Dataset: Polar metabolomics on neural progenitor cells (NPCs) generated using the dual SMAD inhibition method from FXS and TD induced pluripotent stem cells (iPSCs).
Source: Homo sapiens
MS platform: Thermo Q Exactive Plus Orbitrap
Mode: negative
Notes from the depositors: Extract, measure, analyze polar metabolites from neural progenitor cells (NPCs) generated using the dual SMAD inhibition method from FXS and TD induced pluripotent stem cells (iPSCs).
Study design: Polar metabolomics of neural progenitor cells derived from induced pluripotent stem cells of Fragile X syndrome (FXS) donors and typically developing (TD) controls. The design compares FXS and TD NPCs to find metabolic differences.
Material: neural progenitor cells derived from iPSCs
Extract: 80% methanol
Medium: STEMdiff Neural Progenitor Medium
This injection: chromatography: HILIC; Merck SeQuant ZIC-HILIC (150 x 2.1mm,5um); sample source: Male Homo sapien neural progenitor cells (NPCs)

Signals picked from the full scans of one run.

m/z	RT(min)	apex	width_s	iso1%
128.526	12.61	3.0e5	11	-
80.016	12.61	1.8e5	13	-
137.531	12.61	1.8e5	6	-
154.086	12.61	1.5e5	70	-
185.117	12.61	1.4e5	20	-
284.041	12.61	6.5e5	11	15
328.048	12.61	3.0e5	11	-
423.040	12.61	2.5e5	12	-
362.018	12.61	1.4e5	13	-
503.016	12.61	1.4e5	13	-
86.023	12.63	8.4e5	6	-
228.089	12.63	3.3e5	4	-
343.048	12.63	3.1e5	16	26
226.073	12.63	2.4e5	7	-
230.104	12.63	2.0e5	10	-
229.084	12.63	1.9e5	5	-
358.018	12.63	1.9e5	14	-
243.100	12.63	1.8e5	3	-
230.068	12.63	1.5e5	7	-
119.035	12.63	1.5e5	6	-
223.073	12.63	1.2e5	5	-
501.017	12.64	1.8e5	13	-
419.988	12.66	3.2e5	10	28
386.008	12.66	1.3e5	8	-
364.026	12.68	4.0e5	17	-
440.008	12.68	2.1e5	15	30
364.014	12.68	1.8e5	16	23
461.990	12.68	1.7e5	17	-
122.032	12.68	1.3e5	116	-
213.089	12.71	3.2e5	11	-
169.051	12.71	2.7e5	9	-
217.073	12.71	2.6e5	7	-
142.040	12.71	2.2e5	11	-
185.046	12.71	2.1e5	9	-
143.035	12.71	1.9e5	11	-
148.062	12.71	1.9e5	6	-
212.057	12.71	1.8e5	9	-
136.014	12.71	1.7e5	10	-
207.088	12.71	1.6e5	11	-
219.088	12.71	1.6e5	9	-
253.084	12.71	1.6e5	10	-
220.083	12.71	1.5e5	10	-
192.077	12.71	1.4e5	9	-
115.029	12.71	1.4e5	11	-
164.057	12.71	1.3e5	9	-
119.035	12.71	1.3e5	6	-
96.044	12.71	1.3e5	10	-
164.071	12.71	1.3e5	62	-
201.089	12.71	1.3e5	9	-
132.039	12.71	1.3e5	10	-
108.032	12.71	1.2e5	11	-
126.055	12.71	1.2e5	82	-
265.057	12.75	1.7e5	14	-
203.088	12.75	1.3e5	29	-
194.946	12.80	1.6e5	59	-
195.905	12.80	1.4e5	29	-
174.946	12.85	3.4e5	100	-
216.928	12.85	2.9e5	23	-
224.915	12.85	1.3e5	16	-
319.064	12.85	1.9e5	27	-
170.046	12.92	1.2e5	11	-
155.035	12.99	2.0e5	19	-
143.035	12.99	1.6e5	23	-
164.057	13.02	1.3e5	17	-
148.062	13.04	1.7e5	19	-
206.068	13.04	1.3e5	20	-
156.040	13.04	1.2e5	24	-
117.019	13.06	4.1e5	17	-
232.084	13.06	2.4e5	14	-
226.073	13.06	2.2e5	4	-
212.057	13.06	1.8e5	17	-
220.083	13.06	1.8e5	17	-
109.003	13.06	1.3e5	20	-
182.046	13.06	1.3e5	17	-
178.072	13.06	1.3e5	20	-
217.084	13.06	1.3e5	26	-
306.077	13.09	8.8e5	44	-
293.063	13.09	5.8e5	25	-
315.045	13.09	1.8e5	32	-
192.066	13.09	1.3e5	9	-
521.328	13.09	1.3e5	14	-
154.946	13.11	8.9e5	40	-
173.956	13.11	3.9e5	44	-
178.058	13.11	3.8e5	20	-
271.081	13.11	3.2e5	23	-
347.216	13.11	2.5e5	16	-
301.051	13.11	1.6e5	27	-
369.198	13.14	8.8e5	17	-
235.079	13.16	3.3e5	31	-
213.084	13.16	2.9e5	24	-
156.077	13.16	2.8e5	26	-
174.101	13.16	2.1e5	27	-
391.180	13.16	1.7e5	19	20
76.969	13.18	9.5e5	214	-
232.924	13.18	5.3e5	39	-
229.062	13.18	1.2e5	26	-
174.954	13.21	2.7e5	39	-
253.077	13.21	1.9e5	31	-
113.023	13.23	1.4e5	77	-
76.969	13.28	8.6e5	13	-
170.996	13.28	2.1e5	203	-
132.038	13.30	1.4e5	13	-
138.066	13.33	7.6e5	33	-
94.003	13.33	5.7e5	7	-
117.020	13.33	3.4e5	10	-
76.003	13.33	2.6e5	9	-
155.035	13.33	1.8e5	14	-
76.987	13.33	1.6e5	10	-
212.057	13.33	1.6e5	9	-
146.045	13.33	1.2e5	44	-
144.019	13.33	1.2e5	10	-
84.019	13.35	3.1e5	7	-
79.029	13.35	1.9e5	9	-
72.992	13.35	1.9e5	11	-
112.003	13.35	1.6e5	11	-
178.072	13.35	1.5e5	10	-
156.040	13.35	1.5e5	19	-
187.073	13.35	1.3e5	9	-
139.061	13.35	1.3e5	7	-
130.050	13.37	1.5e5	17	-
89.013	13.40	3.1e5	10	-
143.035	13.40	2.1e5	9	-
220.083	13.40	2.0e5	10	-
201.089	13.40	1.5e5	10	-
182.963	13.40	1.4e5	85	-
108.032	13.40	1.3e5	11	-
195.905	13.42	1.7e5	26	-
116.927	13.47	8.3e5	37	-
178.059	13.47	1.2e5	6	-
272.884	13.49	2.0e5	56	-
129.018	13.54	1.3e5	27	-
124.014	13.59	1.3e5	9	-
118.950	13.61	1.8e5	142	-
90.026	13.61	1.3e5	17	-
112.936	13.64	8.5e5	10	-
76.969	13.69	9.0e5	50	-
119.035	13.73	3.0e5	10	-
204.052	13.73	1.9e5	16	-
214.109	13.73	1.7e5	6	-
192.088	13.73	1.6e5	13	-
187.098	13.73	1.5e5	76	-
138.066	13.76	9.8e5	16	-
117.019	13.76	6.4e5	6	-
165.066	13.76	1.4e5	10	-
165.030	13.76	1.3e5	6	-
206.057	13.76	1.2e5	23	-
188.082	13.76	1.2e5	10	-
136.948	13.81	2.7e5	157	-
136.961	13.83	2.0e5	106	-
199.097	13.83	1.4e5	195	-
230.068	13.85	3.6e5	4	5
237.089	13.85	3.2e5	4	-
220.084	13.85	2.9e5	4	-
234.100	13.85	2.3e5	4	-
139.061	13.85	2.2e5	29	-
187.081	13.85	1.7e5	34	-
189.089	13.85	1.7e5	20	-
222.078	13.85	1.6e5	4	-
131.060	13.85	1.4e5	6	-
94.003	13.92	1.1e6	14	-
117.020	13.92	7.7e5	12	-
98.035	13.92	5.6e5	20	-
115.014	13.92	4.8e5	19	-
104.024	13.92	4.8e5	19	-
84.019	13.92	4.7e5	27	-
143.035	13.92	3.5e5	27	-
182.046	13.92	2.8e5	20	-
170.046	13.92	2.7e5	20	-
168.077	13.92	2.6e5	30	-
164.057	13.92	2.6e5	20	-
178.072	13.92	2.5e5	20	-
187.073	13.92	2.3e5	30	-
181.072	13.92	2.2e5	20	-
186.041	13.92	2.2e5	23	-
188.046	13.92	2.1e5	23	-
163.050	13.92	2.0e5	42	-
102.018	13.92	1.9e5	29	-
96.044	13.92	1.7e5	127	-
142.061	13.92	1.7e5	7	-
154.025	13.92	1.7e5	24	-
83.032	13.92	1.7e5	17	-
174.030	13.92	1.6e5	14	-
166.025	13.92	1.6e5	23	-
143.045	13.92	1.6e5	13	-
175.025	13.92	1.5e5	19	-
134.054	13.92	1.5e5	36	-
163.069	13.92	1.5e5	19	-
171.030	13.92	1.4e5	9	-
179.093	13.92	1.4e5	22	-
203.076	13.92	1.3e5	14	-
163.025	13.92	1.3e5	22	-
153.041	13.92	1.3e5	7	-
122.043	13.92	1.3e5	22	-
194.939	13.92	1.2e5	6	-
138.066	13.95	1.0e6	16	-
76.003	13.95	3.9e5	16	-
76.987	13.95	3.0e5	27	-
84.027	13.95	2.5e5	20	-
217.084	13.95	2.2e5	73	-
215.068	13.95	2.2e5	30	-
108.032	13.95	2.2e5	36	-
209.067	13.95	2.1e5	22	-
204.052	13.95	1.9e5	14	-
201.041	13.95	1.8e5	14	-
123.066	13.95	1.7e5	29	-
176.065	13.95	1.7e5	23	-
125.071	13.95	1.6e5	135	-
148.070	13.95	1.6e5	19	-
190.080	13.95	1.5e5	13	-
188.082	13.95	1.4e5	13	-
152.082	13.95	1.4e5	37	-
96.019	13.95	1.3e5	12	-
203.068	13.95	1.3e5	6	-
192.052	13.95	1.3e5	7	-
188.093	13.97	2.8e5	37	-
99.055	13.97	1.9e5	49	-
93.027	13.97	1.3e5	17	-
218.104	14.00	2.4e5	47	-
215.057	14.02	2.1e5	19	-
144.019	14.02	2.1e5	19	-
132.030	14.02	1.7e5	10	-
151.070	14.02	1.6e5	33	-
182.963	14.02	1.3e5	22	-
106.036	14.04	2.1e5	17	-
197.082	14.04	2.0e5	26	-
126.055	14.04	1.9e5	23	-
137.071	14.04	1.8e5	36	-
158.054	14.04	1.8e5	37	-
149.071	14.04	1.7e5	26	-
197.057	14.04	1.7e5	17	-
198.041	14.04	1.5e5	14	-
208.072	14.04	1.4e5	13	-
122.032	14.04	1.3e5	7	-
198.954	14.07	2.1e5	139	-
85.003	14.07	1.7e5	6	-
71.012	14.09	1.5e5	14	-
176.941	14.12	2.5e5	186	-
196.928	14.12	1.3e5	22	-
117.020	14.26	5.2e5	7	-
258.921	14.27	1.5e5	194	-
84.044	14.28	1.3e5	6	-
163.069	14.33	1.3e5	36	-
121.059	14.38	1.7e5	12	-
149.071	14.38	1.4e5	7	-
175.025	14.38	1.3e5	12	-
148.014	14.38	1.3e5	29	-
206.057	14.38	1.3e5	29	-
219.052	14.38	1.3e5	23	-
117.019	14.45	3.8e5	6	-
113.023	14.48	1.5e5	48	-
197.057	14.52	1.4e5	14	-
122.054	14.52	1.4e5	20	-
165.066	14.52	1.3e5	26	-
158.054	14.55	1.6e5	27	-
131.060	14.57	1.3e5	6	-
194.939	14.60	1.3e5	27	-
117.020	14.62	5.4e5	10	-
137.071	14.62	1.3e5	45	-
166.025	14.62	1.2e5	13	-
208.934	14.69	2.9e5	190	-
71.012	14.69	1.4e5	24	-
196.072	14.69	1.3e5	23	-
117.020	14.79	5.7e5	9	-
201.041	14.79	1.5e5	30	-
220.101	14.81	1.4e5	16	-
146.046	14.91	2.7e5	22	-
174.030	14.91	1.5e5	7	-
149.071	14.91	1.5e5	30	-
122.054	14.91	1.3e5	6	-
132.031	14.91	1.3e5	26	-
145.014	14.91	1.2e5	6	-
112.003	14.93	2.4e5	30	-
134.046	14.93	2.0e5	10	-
119.043	14.93	1.7e5	72	-
106.043	14.93	1.6e5	14	-
87.019	14.93	1.5e5	42	-
71.012	14.93	1.4e5	19	-
163.069	14.93	1.2e5	9	-
204.077	14.93	1.2e5	12	-
117.019	15.01	7.7e5	13	-
188.046	15.01	2.8e5	23	-
192.088	15.01	2.0e5	12	-
162.041	15.01	2.0e5	33	-
219.052	15.01	1.9e5	24	-
107.060	15.01	1.9e5	14	-
134.054	15.01	1.9e5	27	-
145.040	15.01	1.8e5	22	-
165.029	15.01	1.7e5	9	-
152.082	15.01	1.6e5	30	-
93.019	15.01	1.6e5	10	-
138.018	15.01	1.5e5	7	-
129.045	15.01	1.5e5	12	-
244.120	15.01	1.4e5	4	-
143.045	15.01	1.4e5	49	-
130.050	15.01	1.3e5	6	-
197.057	15.03	1.4e5	22	-
148.014	15.03	1.3e5	12	-
212.074	15.08	1.3e5	7	-
190.081	15.08	1.3e5	50	-
142.050	15.10	1.5e5	6	-
166.025	15.10	1.4e5	22	-
165.066	15.10	1.4e5	30	-
198.041	15.10	1.3e5	10	-
117.020	15.13	7.4e5	7	-
118.003	15.13	3.7e5	22	-
115.029	15.13	2.5e5	46	-
85.003	15.13	2.4e5	22	-
121.003	15.13	2.3e5	22	-
186.066	15.13	2.0e5	16	-
151.025	15.13	1.6e5	7	-
186.041	15.13	1.6e5	55	-
134.054	15.13	1.6e5	17	-
158.054	15.13	1.6e5	32	-
96.019	15.13	1.6e5	19	-
179.093	15.13	1.6e5	20	-
171.030	15.13	1.5e5	30	-
181.051	15.13	1.5e5	16	-
151.070	15.13	1.5e5	30	-
195.088	15.13	1.4e5	6	-
215.104	15.13	1.4e5	9	-
165.029	15.13	1.4e5	17	-
197.057	15.13	1.3e5	17	-
206.056	15.13	1.3e5	9	-
161.035	15.13	1.3e5	26	-
132.038	15.15	2.3e5	56	-
197.082	15.15	2.1e5	27	-
174.030	15.15	2.0e5	23	-
106.036	15.15	1.9e5	49	-
201.041	15.15	1.8e5	30	-
187.081	15.15	1.8e5	23	-
131.043	15.15	1.7e5	39	-
188.082	15.15	1.7e5	27	-
175.025	15.15	1.6e5	30	-
106.043	15.15	1.5e5	10	-
196.072	15.15	1.4e5	13	-
137.071	15.15	1.4e5	22	-
138.018	15.15	1.4e5	13	-
189.089	15.15	1.4e5	10	-
93.027	15.15	1.4e5	33	-
141.019	15.15	1.3e5	16	-
176.093	15.15	1.3e5	6	-
106.029	15.15	1.3e5	6	-
204.077	15.15	1.2e5	10	-
174.954	15.27	1.4e5	17	-
213.185	15.29	1.2e5	19	-
212.074	15.32	1.6e5	19	-
71.012	15.32	1.4e5	20	-
117.019	15.34	6.2e5	10	-
154.025	15.34	1.9e5	33	-
142.050	15.34	1.6e5	60	-
103.039	15.34	1.5e5	37	-
143.045	15.34	1.4e5	12	-
113.023	15.37	1.4e5	17	-
174.954	15.44	1.4e5	12	-
194.939	15.51	1.3e5	13	-
117.019	15.53	8.5e5	13	-
217.084	15.53	2.3e5	95	-
163.025	15.53	2.0e5	17	-
175.025	15.53	2.0e5	19	-
153.041	15.53	2.0e5	12	-
143.045	15.53	2.0e5	13	-
148.014	15.53	1.9e5	7	-
204.077	15.53	1.6e5	23	-
214.109	15.53	1.6e5	24	-
87.019	15.53	1.6e5	69	-
195.088	15.53	1.5e5	19	-
250.094	15.53	1.5e5	3	-
150.049	15.53	1.4e5	6	-
142.061	15.53	1.3e5	7	-
154.086	15.53	1.3e5	12	-
151.014	15.53	1.2e5	6	-
119.043	15.58	2.1e5	7	-
158.054	15.58	1.8e5	50	-
108.027	15.58	1.4e5	7	-
151.025	15.58	1.4e5	16	-
145.040	15.58	1.3e5	24	-
203.076	15.58	1.3e5	29	-
138.018	15.58	1.2e5	16	-
149.071	15.58	1.2e5	24	-
192.088	15.61	1.9e5	19	-
96.019	15.61	1.9e5	48	-
197.057	15.61	1.4e5	17	-
185.154	15.65	1.8e5	286	-
154.959	15.65	1.3e5	30	-
151.069	15.68	1.6e5	49	-
142.061	15.68	1.5e5	9	-
118.950	15.68	1.2e5	7	-
117.019	15.70	6.0e5	7	-
250.948	15.70	2.9e5	108	-
160.070	15.70	2.1e5	69	-
187.081	15.70	1.5e5	42	-
198.953	15.70	1.4e5	6	-
206.056	15.70	1.4e5	27	-
148.070	15.70	1.3e5	13	-
192.052	15.70	1.3e5	9	-
406.903	15.75	2.5e5	128	-
194.939	15.77	1.5e5	12	-
103.039	15.77	1.2e5	16	-
328.925	15.80	3.0e5	133	-
71.012	15.80	1.8e5	30	-
